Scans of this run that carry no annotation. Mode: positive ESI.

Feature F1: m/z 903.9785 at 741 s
227.0676 100
245.2289 19
295.0936 18
363.1134 31
431.1392 31
538.5338 31
565.5394 20
625.5850 23
635.2070 15
771.2501 18

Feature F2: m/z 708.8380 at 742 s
439.4281 13
495.5200 40
496.5264 18
497.5298 4
551.6116 26
552.6152 12
607.7009 12
663.7957 100
664.8000 34
665.8044 7

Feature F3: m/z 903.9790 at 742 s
159.0456 26
227.0668 100
363.1146 32
537.5280 26
538.5292 49
539.5305 31
565.5289 35
607.5638 25
625.5844 64
771.2501 23

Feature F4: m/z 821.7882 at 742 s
157.1608 13
159.0455 13
162.1929 8
163.2075 14
227.0640 13
424.4137 8
554.8644 9
685.7861 100
686.7929 49
687.7941 20

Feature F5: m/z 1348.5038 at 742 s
227.0669 5
363.1169 7
499.1668 5
685.7891 100
686.7934 45
687.8051 14
688.7975 7
703.8106 5
726.8534 6
975.0361 4

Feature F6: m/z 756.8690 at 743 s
227.0663 8
685.7888 63
686.7901 48
687.7973 17
711.7446 27
712.7489 100
713.7534 42
714.7571 13
753.8085 22
754.8113 17

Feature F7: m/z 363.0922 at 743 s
91.0212 7
94.0982 6
159.0440 62
159.0922 6
161.0992 6
206.8741 7
227.0669 100
230.7898 8
361.3549 6

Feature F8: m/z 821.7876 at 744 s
157.1698 9
161.1891 17
162.2101 11
163.2095 10
227.0660 24
516.1654 8
685.7894 100
686.7959 26
687.8034 15
818.9470 8

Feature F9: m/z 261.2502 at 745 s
191.0772 69
203.0846 64
211.7608 100
219.2077 75
219.2489 67
223.0878 93
245.8933 89

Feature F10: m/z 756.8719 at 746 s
217.0315 6
227.0662 6
685.7886 14
686.7953 20
711.7497 30
712.7510 100
713.7582 40
714.7629 6
753.8047 17
754.8145 10

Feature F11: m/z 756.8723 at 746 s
217.0325 6
227.0635 13
685.7908 15
686.7935 14
687.8033 9
711.7529 18
712.7511 100
713.7544 34
714.7684 6
753.8076 15

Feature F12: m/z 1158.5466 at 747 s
159.0441 21
227.0687 35
363.1140 20
431.1337 20
494.8234 100
495.8262 26
496.8312 12
499.1591 15
635.1899 15
1047.3228 11

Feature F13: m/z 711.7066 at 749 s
227.0680 31
431.1384 24
495.5219 40
496.5232 33
551.6193 19
552.6135 34
663.8011 100
664.8057 53
708.8790 57
709.8854 70

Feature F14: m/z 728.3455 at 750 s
227.0666 7
431.1371 5
685.7938 100
686.7945 64
686.8663 4
687.7981 19

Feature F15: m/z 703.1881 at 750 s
159.0360 22
227.0549 100
228.0594 14
295.0618 14
345.3220 11
363.0898 55
431.1103 97
432.1101 12
567.1498 16
699.8171 11

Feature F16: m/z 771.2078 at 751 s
159.0374 15
227.0560 100
363.0930 43
431.1102 40
473.2826 8
499.1307 71
567.1496 19
569.1693 8
635.1653 30
771.2109 8

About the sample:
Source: Cyanobacteria
Acquired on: maXis
Preparation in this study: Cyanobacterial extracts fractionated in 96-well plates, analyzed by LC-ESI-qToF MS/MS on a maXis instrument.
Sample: method: LC-ESI-qToF MS/MS, maXis
Project: Cyanobacteria
